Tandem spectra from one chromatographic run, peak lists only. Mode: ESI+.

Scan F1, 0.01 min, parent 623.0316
strong (>30%): 477.9854 540.0042 623.0320
medium (5-30%): 289.9328 331.9442 351.9519 393.9643 413.9710 415.9672 455.9845 475.9896 541.0068 558.0150
weak (<5%): 269.9238 353.9473 395.9593 457.9803 478.9805

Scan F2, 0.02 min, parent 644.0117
strong (>30%): 602.0228 644.0104
medium (5-30%): 325.2032 327.2264 518.0080 603.0279 622.0290
weak (<5%): 188.9024 326.2073 602.8936

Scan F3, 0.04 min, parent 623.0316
strong (>30%): 477.9850 540.0039 623.0319
medium (5-30%): 289.9318 331.9440 351.9523 393.9637 413.9697 415.9669 455.9825 457.9795 475.9902 541.0068 558.0153
weak (<5%): 269.9250 353.9467 395.9580 559.0190

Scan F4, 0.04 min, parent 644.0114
strong (>30%): 602.0206 644.0106
medium (5-30%): 220.9186 289.0393 296.8600 325.2033 327.1863 538.0081 539.9995 582.0164 603.0182 619.9584 622.0337 639.9722
weak (<5%): 503.2741

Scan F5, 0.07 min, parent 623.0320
strong (>30%): 477.9860 540.0043 623.0314
medium (5-30%): 289.9315 331.9440 351.9517 393.9637 413.9704 415.9673 455.9835 457.9788 475.9899 541.0065 558.0150
weak (<5%): 125.9669 287.9353 353.9476 373.9581

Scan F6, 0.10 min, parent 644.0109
strong (>30%): 644.0112
medium (5-30%): 325.2018 326.2037 327.2144 343.2153 430.8848 508.7153 521.9893 540.0074 582.0308 602.0221 603.0223
weak (<5%): 281.7834 393.9692

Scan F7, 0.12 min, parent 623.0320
strong (>30%): 477.9861 540.0037 623.0316
medium (5-30%): 331.9435 351.9509 393.9641 413.9706 415.9665 455.9826 475.9893 541.0059 558.0151
weak (<5%): 289.9317 290.9149 329.9488 353.9469 457.9795 478.9846

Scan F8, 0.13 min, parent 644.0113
strong (>30%): 602.0244 644.0114
medium (5-30%): 304.8944 327.2188 352.8522 518.0177 538.0191 582.0204 603.0285 622.0406 640.9835
weak (<5%): 162.9036 325.2066 456.9879 543.9953 604.0310 639.9608

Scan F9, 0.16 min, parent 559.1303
strong (>30%): 559.1277
weak (<5%): 214.9004 288.9081 434.3709

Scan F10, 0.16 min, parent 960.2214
strong (>30%): 339.1858 341.2003 644.0126
medium (5-30%): 340.1863 343.2075 357.1961 622.0339 645.0141
weak (<5%): 299.0495 342.1974 343.1738 355.0666 358.2065 604.4117

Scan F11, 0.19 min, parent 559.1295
strong (>30%): 559.1289
weak (<5%): 424.3047 438.8787 451.4617

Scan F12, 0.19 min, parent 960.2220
strong (>30%): 339.1856 341.2020 644.0099
medium (5-30%): 340.1880 342.2063 343.2084 358.1961 622.0249 645.0101
weak (<5%): 221.0680 281.0371 299.0480 344.2151 357.1911 429.0801 539.1555 565.1030 646.0042

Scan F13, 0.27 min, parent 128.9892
strong (>30%): 99.9739 100.9754 101.9715 108.9809
medium (5-30%): 62.9580 84.9298 90.9672 91.9589 92.9634 93.9625 102.9431 102.9705 107.9903 109.9817 110.9780 111.9764 116.9968 120.9569

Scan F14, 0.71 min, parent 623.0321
strong (>30%): 540.0057 623.0313
medium (5-30%): 289.9311 331.9447 351.9511 353.9451 393.9633 413.9693 415.9661 455.9825 457.9764 475.9924 477.9854 541.0053 558.0166
weak (<5%): 333.9405 395.9619 478.9842

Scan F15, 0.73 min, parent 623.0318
strong (>30%): 540.0044 623.0312
medium (5-30%): 331.9435 393.9634 413.9695 415.9665 455.9810 475.9883 477.9865 541.0085 558.0139
weak (<5%): 351.9505 395.9612 457.9821

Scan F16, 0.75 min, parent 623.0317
strong (>30%): 540.0048 623.0312
medium (5-30%): 289.9316 331.9445 351.9542 393.9642 413.9705 415.9667 455.9822 475.9916 477.9842 541.0064 558.0140
weak (<5%): 269.9232 333.9430 353.9470 457.9792 559.0204

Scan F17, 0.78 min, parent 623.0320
strong (>30%): 477.9840 540.0037 623.0308
medium (5-30%): 289.9324 331.9436 351.9513 393.9640 413.9711 415.9669 455.9821 475.9908 541.0064 558.0161
weak (<5%): 290.9176 329.9474 416.9484 457.9741 559.0185

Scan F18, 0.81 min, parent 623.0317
strong (>30%): 540.0037 623.0316
medium (5-30%): 289.9336 331.9446 351.9506 393.9648 413.9701 415.9672 455.9833 457.9793 475.9899 477.9870 541.0073 558.0159
weak (<5%): 269.9250 287.9370 291.9263

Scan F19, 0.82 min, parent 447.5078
strong (>30%): 136.9514 154.9643 378.9982
medium (5-30%): 138.9474 152.9269 170.9371 172.9759 250.9252 307.9859 349.9856 358.9896 359.9914 368.9940 369.9928

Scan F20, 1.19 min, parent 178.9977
strong (>30%): 94.9811 100.9758 116.9783 158.9854
medium (5-30%): 76.9675 85.9744 86.9731 95.9794 96.9775 103.9873 108.9685 109.9820 115.9801 117.9756 118.9890 124.9857 125.9846 139.9877

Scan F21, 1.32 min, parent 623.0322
strong (>30%): 540.0033 623.0314
medium (5-30%): 331.9466 351.9525 393.9621 413.9707 415.9673 455.9842 475.9898 477.9843 541.0040 558.0140
weak (<5%): 125.9671 289.9329 291.9269 373.9571 416.9546 457.9830

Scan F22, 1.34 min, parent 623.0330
strong (>30%): 540.0042 623.0315
medium (5-30%): 331.9452 351.9542 393.9673 413.9704 415.9675 455.9824 475.9919 477.9854 541.0042 558.0153
weak (<5%): 289.9314 290.9135 353.9514 478.9886

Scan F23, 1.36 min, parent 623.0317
strong (>30%): 540.0052 623.0314
medium (5-30%): 331.9428 351.9542 393.9641 413.9696 415.9648 455.9802 457.9792 475.9893 477.9849 541.0070 558.0138
weak (<5%): 289.9323 291.9262 333.9383 353.9490 395.9592

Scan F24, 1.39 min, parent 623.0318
strong (>30%): 477.9845 540.0032 558.0176 623.0316
medium (5-30%): 269.9227 289.9323 290.9167 331.9442 351.9499 393.9628 413.9695 415.9659 455.9833 457.9773 475.9887 541.0073
weak (<5%): 395.9627 559.0209

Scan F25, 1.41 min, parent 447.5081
strong (>30%): 136.9510 154.9628
medium (5-30%): 152.9253 170.9387 172.9761 214.8994 327.9877 347.9922 348.9904 349.9868 358.9896 368.9950 369.9922 378.9980

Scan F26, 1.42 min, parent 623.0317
strong (>30%): 477.9844 540.0041 623.0314
medium (5-30%): 289.9301 331.9449 351.9511 393.9632 413.9696 415.9688 455.9854 457.9795 475.9909 541.0096 558.0144
weak (<5%): 287.9373 291.9292 352.9373

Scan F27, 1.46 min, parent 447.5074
strong (>30%): 136.9511 154.9640
medium (5-30%): 152.9255 170.9372 172.9758 232.9119 250.9274 337.9934 338.9900 368.9934 369.9920 379.0012

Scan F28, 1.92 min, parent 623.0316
strong (>30%): 477.9856 540.0046 623.0317
medium (5-30%): 289.9312 331.9441 351.9532 393.9635 413.9698 415.9676 455.9840 457.9812 475.9897 541.0070 558.0142
weak (<5%): 274.9197 287.9355 329.9492 478.9850

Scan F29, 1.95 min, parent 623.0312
strong (>30%): 477.9855 540.0043 623.0321
medium (5-30%): 289.9318 331.9430 351.9521 353.9468 393.9637 413.9707 415.9662 455.9835 457.9790 475.9913 541.0082 558.0154
weak (<5%): 269.9241 287.9334 395.9588

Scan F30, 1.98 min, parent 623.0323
strong (>30%): 477.9861 540.0046 623.0311
medium (5-30%): 289.9322 331.9442 351.9511 393.9637 413.9709 415.9674 455.9828 457.9795 475.9912 541.0065 558.0153
weak (<5%): 274.9191 287.9341 478.9849

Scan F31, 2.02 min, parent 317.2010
strong (>30%): 84.9306 162.9532 180.9650
medium (5-30%): 178.9459 198.9770 240.9728
weak (<5%): 102.9425 134.9546 163.9559 181.9671 258.9839

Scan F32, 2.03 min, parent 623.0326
strong (>30%): 477.9861 540.0049 623.0316
medium (5-30%): 289.9327 331.9438 351.9518 393.9634 413.9694 415.9669 455.9818 457.9790 475.9913 541.0081 558.0156
weak (<5%): 269.9241 291.9273

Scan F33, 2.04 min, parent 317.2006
strong (>30%): 84.9305 162.9528 180.9651
medium (5-30%): 102.9434 178.9458 198.9773 240.9735
weak (<5%): 134.9548 152.9671 163.9569 176.9527

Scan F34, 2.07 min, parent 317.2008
strong (>30%): 84.9303 162.9529 180.9651
medium (5-30%): 178.9468 198.9772 240.9721
weak (<5%): 102.9437 134.9553 163.9562 181.9673

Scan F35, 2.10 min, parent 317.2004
strong (>30%): 84.9306 162.9531 180.9650
medium (5-30%): 178.9453 198.9772 240.9731
weak (<5%): 102.9439 134.9565 163.9564 181.9671

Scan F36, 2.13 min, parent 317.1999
strong (>30%): 84.9307 162.9527 180.9649
medium (5-30%): 178.9457 198.9776 240.9724
weak (<5%): 102.9438 134.9558 163.9539 181.9691

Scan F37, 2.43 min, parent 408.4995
strong (>30%): 136.9512 154.9632
medium (5-30%): 93.0404 98.9464 120.9523 152.9242 169.0791 172.9762 268.9037 297.9763 318.9843 319.9826 320.9784 329.0486 331.9531 353.9412 373.9537 395.9622

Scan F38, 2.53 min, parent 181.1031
strong (>30%): 100.9758 123.9667 134.8965 142.9528 158.9864
medium (5-30%): 63.9651 78.9926 102.9729 109.9818 116.8829 118.9858 124.9394 132.9021 143.9633 144.9673 150.9306 159.9869 167.9336

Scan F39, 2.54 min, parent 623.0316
strong (>30%): 477.9854 540.0038 558.0148 623.0314
medium (5-30%): 289.9314 331.9447 351.9525 393.9638 413.9714 415.9677 455.9835 457.9775 475.9907 541.0066
weak (<5%): 287.9362 290.9163 353.9456 373.9561

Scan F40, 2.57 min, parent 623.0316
strong (>30%): 477.9863 540.0037 558.0153 623.0312
medium (5-30%): 289.9312 290.9159 331.9436 351.9522 393.9638 413.9708 415.9660 455.9837 457.9783 475.9908 541.0056
weak (<5%): 125.9683 329.9500 353.9471

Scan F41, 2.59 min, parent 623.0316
strong (>30%): 477.9850 540.0046 623.0318
medium (5-30%): 289.9319 331.9436 351.9508 393.9655 413.9702 415.9663 455.9837 475.9895 541.0067 558.0160
weak (<5%): 269.9240 290.9157 373.9583 457.9802

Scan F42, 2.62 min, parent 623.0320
strong (>30%): 477.9850 540.0048 623.0319
medium (5-30%): 289.9326 331.9440 351.9525 393.9638 413.9697 415.9674 455.9833 475.9898 541.0072 558.0148
weak (<5%): 290.9181 291.9268 353.9452 457.9803 478.9809

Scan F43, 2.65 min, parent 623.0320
strong (>30%): 477.9859 540.0040 558.0149 623.0311
medium (5-30%): 289.9319 331.9452 351.9515 393.9626 413.9708 415.9674 455.9831 475.9894 541.0060
weak (<5%): 269.9242 333.9411 353.9464 457.9809 478.9855

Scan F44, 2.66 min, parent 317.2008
strong (>30%): 84.9304 162.9531 180.9650
medium (5-30%): 198.9771 240.9728
weak (<5%): 102.9429 134.9546 163.9548 178.9460

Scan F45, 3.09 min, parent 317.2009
strong (>30%): 84.9303 162.9531 180.9649
medium (5-30%): 198.9774 240.9738
weak (<5%): 102.9436 134.9553 181.9688

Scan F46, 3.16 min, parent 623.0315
strong (>30%): 477.9858 540.0042 623.0320
medium (5-30%): 331.9452 351.9524 393.9640 413.9703 415.9663 455.9832 475.9898 541.0066 558.0163
weak (<5%): 289.9314 290.9171 353.9469 373.9577 457.9774

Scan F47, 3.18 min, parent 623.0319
strong (>30%): 477.9861 540.0037 623.0317
medium (5-30%): 289.9313 331.9452 351.9516 393.9647 413.9698 415.9659 455.9835 457.9788 475.9898 541.0069 558.0142
weak (<5%): 269.9241 333.9395 353.9467 395.9605

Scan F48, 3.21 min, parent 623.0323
strong (>30%): 477.9848 540.0037 623.0313
medium (5-30%): 289.9312 331.9437 351.9498 393.9636 413.9710 415.9677 455.9828 475.9899 541.0067 558.0159
weak (<5%): 333.9397 457.9771 478.9834

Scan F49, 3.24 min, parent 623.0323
strong (>30%): 477.9859 540.0040 623.0323
medium (5-30%): 289.9316 331.9454 351.9507 353.9482 393.9630 413.9719 415.9667 455.9819 475.9893 541.0059 558.0148
weak (<5%): 290.9155 395.9595 457.9783 559.0198

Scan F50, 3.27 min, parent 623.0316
strong (>30%): 477.9847 540.0040 623.0311
medium (5-30%): 269.9236 289.9317 331.9437 351.9509 393.9641 413.9693 415.9665 455.9833 457.9782 475.9892 541.0076 558.0148
weak (<5%): 353.9482 478.9832 559.0202

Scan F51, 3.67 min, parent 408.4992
strong (>30%): 136.9517 154.9636
medium (5-30%): 145.0791 170.9785 187.0989 225.1111 237.0645 270.9644 271.9669 311.1048 331.1759 337.9971 339.9808 351.9570 368.9954 369.9990

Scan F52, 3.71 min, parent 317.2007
strong (>30%): 84.9306 162.9530 180.9649
medium (5-30%): 198.9773 240.9730
weak (<5%): 102.9434 134.9559 163.9547 181.9698

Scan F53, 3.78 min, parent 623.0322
strong (>30%): 540.0039 623.0319
medium (5-30%): 331.9446 351.9523 393.9641 413.9705 415.9666 455.9831 475.9896 477.9850 541.0048 558.0146
weak (<5%): 289.9320 457.9788 478.9875

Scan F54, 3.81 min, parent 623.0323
strong (>30%): 540.0036 623.0318
medium (5-30%): 289.9315 331.9441 393.9633 413.9707 415.9663 455.9837 457.9792 475.9892 477.9860 541.0074 558.0146
weak (<5%): 125.9676 351.9513 353.9464 373.9555

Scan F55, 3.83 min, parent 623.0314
strong (>30%): 477.9857 540.0040 623.0319
medium (5-30%): 289.9317 331.9437 351.9515 393.9640 413.9702 415.9666 455.9823 457.9790 475.9897 541.0076 558.0160
weak (<5%): 269.9235 353.9465 478.9799

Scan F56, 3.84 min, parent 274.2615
strong (>30%): 274.2609
medium (5-30%): 152.9255 170.9360
weak (<5%): 74.8994 76.8974 78.9906 100.0482 130.9762 136.9415 140.9993 143.0611 154.9184 172.9319 176.9807 188.9454 190.9454 254.2354 256.2515

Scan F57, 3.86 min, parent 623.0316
strong (>30%): 477.9854 540.0037 558.0141 623.0317
medium (5-30%): 289.9310 331.9431 351.9512 393.9634 413.9713 415.9659 455.9828 457.9800 475.9886 541.0068
weak (<5%): 269.9248 291.9251 353.9447 373.9561

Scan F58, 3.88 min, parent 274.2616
strong (>30%): 91.0263 105.0437 119.0609 131.0623 145.0790 157.0798 159.0959 173.1119 274.2606
medium (5-30%): 93.0412 133.0795 134.9540 135.0562 144.0703 152.9230 156.0710 158.0875 160.0979

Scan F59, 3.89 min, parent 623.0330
strong (>30%): 477.9853 540.0037 623.0312
medium (5-30%): 289.9322 331.9440 351.9524 393.9640 413.9718 415.9664 455.9822 457.9793 475.9902 541.0076 558.0151
weak (<5%): 269.9243 353.9469 395.9609 478.9849

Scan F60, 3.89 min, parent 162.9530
strong (>30%): 84.9312
medium (5-30%): 80.9877 98.9762 116.8829 120.9566 134.8966 150.9310
weak (<5%): 90.9195

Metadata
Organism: Cyanobacteria
Mass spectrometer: maXis
Preparation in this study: Extracts and SPE fractions; UltiMate 3000 UPLC, Kinetex 1.7 um C18 column (50x2.1 mm), maXis Impact HD Q-TOF with ESI, Bruker.
Method: C18 reversed phase, ESI, maXis Q-TOF
Project: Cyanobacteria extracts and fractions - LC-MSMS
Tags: Cyanobacteria
Repository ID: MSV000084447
